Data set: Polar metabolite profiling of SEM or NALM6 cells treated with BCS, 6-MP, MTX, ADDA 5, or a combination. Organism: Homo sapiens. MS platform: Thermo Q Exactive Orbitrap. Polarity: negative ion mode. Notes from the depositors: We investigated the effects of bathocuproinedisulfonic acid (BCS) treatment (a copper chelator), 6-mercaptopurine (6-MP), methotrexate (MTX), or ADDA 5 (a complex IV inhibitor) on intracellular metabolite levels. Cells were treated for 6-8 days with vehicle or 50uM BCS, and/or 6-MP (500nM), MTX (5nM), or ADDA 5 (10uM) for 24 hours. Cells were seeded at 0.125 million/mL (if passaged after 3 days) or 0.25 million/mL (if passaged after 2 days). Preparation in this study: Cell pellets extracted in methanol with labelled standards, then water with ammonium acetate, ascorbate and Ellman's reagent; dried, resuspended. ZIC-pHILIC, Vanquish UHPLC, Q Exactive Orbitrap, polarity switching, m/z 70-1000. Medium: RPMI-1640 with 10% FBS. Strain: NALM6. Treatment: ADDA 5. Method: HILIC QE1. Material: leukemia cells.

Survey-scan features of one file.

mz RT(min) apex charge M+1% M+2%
261.010 5.57 1.7e6 - - -
553.006 5.57 1.6e6 1 24 -
228.993 5.57 1.6e6 - - -
384.976 5.57 1.6e6 - - -
728.995 5.57 1.5e6 - - -
379.979 5.57 1.4e6 - - -
587.996 5.57 1.4e6 - - -
390.050 5.57 1.2e6 - - -
336.021 5.57 1.2e6 - - -
305.052 5.57 1.1e6 - - -
288.041 5.57 1.1e6 - - -
306.020 5.57 1.0e6 - - -
116.983 5.57 9.0e5 - - -
321.047 5.57 9.0e5 - - -
378.971 5.57 9.0e5 - - -
337.013 5.57 8.2e5 - - -
573.032 5.57 7.6e5 1 36 -
780.948 5.57 7.4e5 - - -
254.016 5.57 7.3e5 - - -
398.957 5.57 7.0e5 - - -
219.015 5.57 6.8e5 - - -
355.052 5.57 6.7e5 - - -
129.024 5.57 6.5e5 - - -
422.005 5.57 6.5e5 - - -
594.980 5.57 6.5e5 - - -
381.032 5.57 6.4e5 - - -
263.041 5.57 6.2e5 - - -
369.008 5.57 5.9e5 - - -
287.005 5.57 5.7e5 - - -
577.003 5.57 5.6e5 - - -
261.967 5.57 5.6e5 - - -
255.013 5.57 5.5e5 - - -
112.004 5.57 5.5e5 - - -
150.042 5.57 5.4e5 - - -
565.051 5.57 5.3e5 - - -
417.950 5.57 5.2e5 - - -
583.061 5.57 5.0e5 - - -
543.021 5.57 4.9e5 - - -
278.983 5.57 4.9e5 - - -
247.046 5.57 4.8e5 - - -
362.042 5.57 4.6e5 - - -
122.001 5.57 4.5e5 - - -
323.062 5.57 4.5e5 - - -
155.018 5.57 4.4e5 - - -
408.060 5.57 4.4e5 - - -
207.015 5.57 4.3e5 - - -
86.033 5.57 4.0e5 - - -
599.020 5.60 1.2e6 1 26 -
390.037 5.65 6.2e6 - - -
307.989 5.65 5.9e6 - - -
383.048 5.65 5.9e6 - - -
759.969 5.65 5.7e6 1 57 -
409.044 5.65 5.5e6 - - -
226.997 5.65 4.7e6 - - -
426.938 5.65 4.5e6 1 16 14
397.964 5.65 4.4e6 - - -
308.981 5.65 4.3e6 1 15 -
217.021 5.65 4.3e6 1 11 -
586.993 5.65 4.1e6 - - -
289.038 5.65 3.8e6 - - -
276.988 5.65 3.6e6 - - -
382.966 5.65 3.4e6 - - -
316.040 5.65 3.3e6 1 13 -
373.022 5.65 3.0e6 - - -
394.938 5.65 2.5e6 - - -
246.023 5.65 2.1e6 - - -
245.015 5.65 1.8e6 - - -
394.944 5.65 1.7e6 - - -
261.010 5.65 1.6e6 - - -
394.987 5.65 1.5e6 - - -
350.976 5.65 1.5e6 - - -
379.979 5.65 1.5e6 - - -
365.993 5.65 1.4e6 - - -
228.994 5.65 1.3e6 - - -
348.029 5.65 1.3e6 - - -
380.986 5.65 1.2e6 - - -
553.005 5.65 1.2e6 1 31 -
390.049 5.65 9.2e5 - - -
229.977 5.65 8.9e5 - - -
393.038 5.65 8.9e5 - - -
306.019 5.65 8.8e5 - - -
336.021 5.65 8.3e5 - - -
277.019 5.65 7.9e5 - - -
372.026 5.65 6.6e5 - - -
594.979 5.65 5.7e5 - - -
275.980 5.65 5.6e5 - - -
274.998 5.65 5.4e5 - - -
365.054 5.65 5.1e5 - - -
583.061 5.65 4.8e5 - - -
593.979 5.65 4.8e5 - - -
588.991 5.65 4.6e5 - - -
525.010 5.65 4.6e5 - - -
232.007 5.65 4.1e5 - - -
259.046 5.67 6.3e5 - - -
384.976 5.68 1.2e6 - - -
230.008 5.68 4.9e5 - - -
73.030 5.68 4.6e5 - - -
272.003 5.70 3.0e6 - - -
258.985 5.73 3.2e6 - - -
364.053 5.73 1.9e6 1 26 -
277.944 5.73 1.5e6 - - -
245.972 5.73 1.5e6 - - -
320.063 5.73 1.3e6 - - -
425.004 5.73 1.2e6 - - -
351.012 5.73 8.4e5 - - -
330.047 5.73 7.5e5 - - -
174.041 5.73 6.8e5 - - -
346.042 5.73 6.4e5 - - -
407.028 5.73 6.0e5 - - -
408.060 5.73 5.1e5 - - -
156.002 5.73 4.3e5 - - -
564.067 5.73 4.3e5 - - -
302.052 5.73 4.2e5 - - -
106.041 5.76 4.3e5 - - -
114.056 5.78 2.3e6 - - -
127.004 5.84 2.0e6 - - -
122.086 5.86 3.6e6 - - -
373.022 5.86 2.6e6 - - -
116.072 5.86 2.2e6 - - -
245.031 5.86 1.6e6 - - -
246.023 5.86 1.6e6 1 12 -
274.998 5.86 4.9e5 - - -
309.985 5.86 4.6e5 - - -
761.967 5.86 4.1e5 - - -
128.035 5.89 5.1e6 - - -
780.949 5.89 6.6e5 1 35 -
99.009 5.92 5.6e6 - - -
382.966 5.92 3.1e6 - - -
120.070 5.92 2.4e6 - - -
394.944 5.92 1.6e6 - - -
416.948 5.92 1.5e6 - - -
458.904 5.92 9.5e5 - - -
335.043 5.92 9.4e5 - - -
129.031 5.92 8.3e5 - - -
293.176 5.92 8.0e5 - - -
336.020 5.92 7.7e5 1 18 -
217.003 5.92 6.8e5 - - -
372.026 5.92 6.8e5 - - -
460.901 5.92 6.3e5 - - -
259.046 5.92 6.2e5 - - -
393.038 5.92 5.8e5 - - -
345.027 5.92 5.6e5 - - -
111.020 5.92 5.3e5 - - -
379.070 5.92 4.8e5 - - -
308.991 5.92 4.5e5 - - -
371.874 5.92 4.4e5 - - -
278.013 5.92 4.4e5 - - -
373.022 5.97 1.7e6 - - -
316.040 5.97 1.3e6 - - -
246.023 5.97 1.1e6 - - -
458.903 5.97 1.0e6 1 24 57
295.885 5.97 7.2e5 - - -
297.883 5.97 5.0e5 - - -
372.026 5.97 4.1e5 - - -
145.014 6.00 6.5e6 - - -
141.017 6.03 1.8e6 - - -
355.053 6.05 5.9e6 1 11 3
75.009 6.05 4.3e6 - - -
337.042 6.05 3.4e6 - - -
83.025 6.05 1.0e6 - - -
307.048 6.07 5.9e5 - - -
163.025 6.08 6.5e6 1 6 -
335.044 6.08 2.0e6 1 9 -
261.043 6.08 7.7e5 - - -
334.048 6.08 4.3e5 - - -
363.038 6.10 3.1e6 1 13 61
362.042 6.10 7.8e5 - - -
335.063 6.11 5.0e6 1 13 3
249.062 6.11 3.2e6 - - -
117.019 6.11 3.1e6 - - -
247.027 6.11 3.1e6 1 7 15
127.004 6.11 2.0e6 - - -
254.016 6.11 1.7e6 - - -
287.041 6.11 1.3e6 1 11 -
256.047 6.11 7.7e5 - - -
246.030 6.11 7.4e5 - - -
236.005 6.11 5.9e5 - - -
393.050 6.11 4.2e5 - - -
333.047 6.13 9.2e5 - - -
571.016 6.13 6.2e5 - - -
146.046 6.13 4.9e6 1 6 -
119.035 6.13 4.4e6 - - -
207.051 6.13 2.3e6 - - -
142.015 6.13 1.7e6 - - -
133.014 6.13 1.4e6 - - -
193.036 6.13 9.3e5 - - -
76.012 6.13 9.2e5 - - -
219.015 6.13 7.7e5 - - -
116.035 6.13 7.0e5 - - -
188.020 6.13 5.7e5 - - -
187.025 6.13 5.3e5 - - -
274.057 6.13 4.6e5 - - -
304.068 6.15 2.5e6 1 14 -
505.003 6.15 1.7e6 1 26 -
111.009 6.16 5.7e6 1 8 -
99.009 6.16 5.7e6 - - -
274.001 6.16 5.6e6 1 11 -
103.004 6.16 3.5e6 - - -
161.009 6.16 2.8e6 - - -
120.999 6.16 2.3e6 - - -
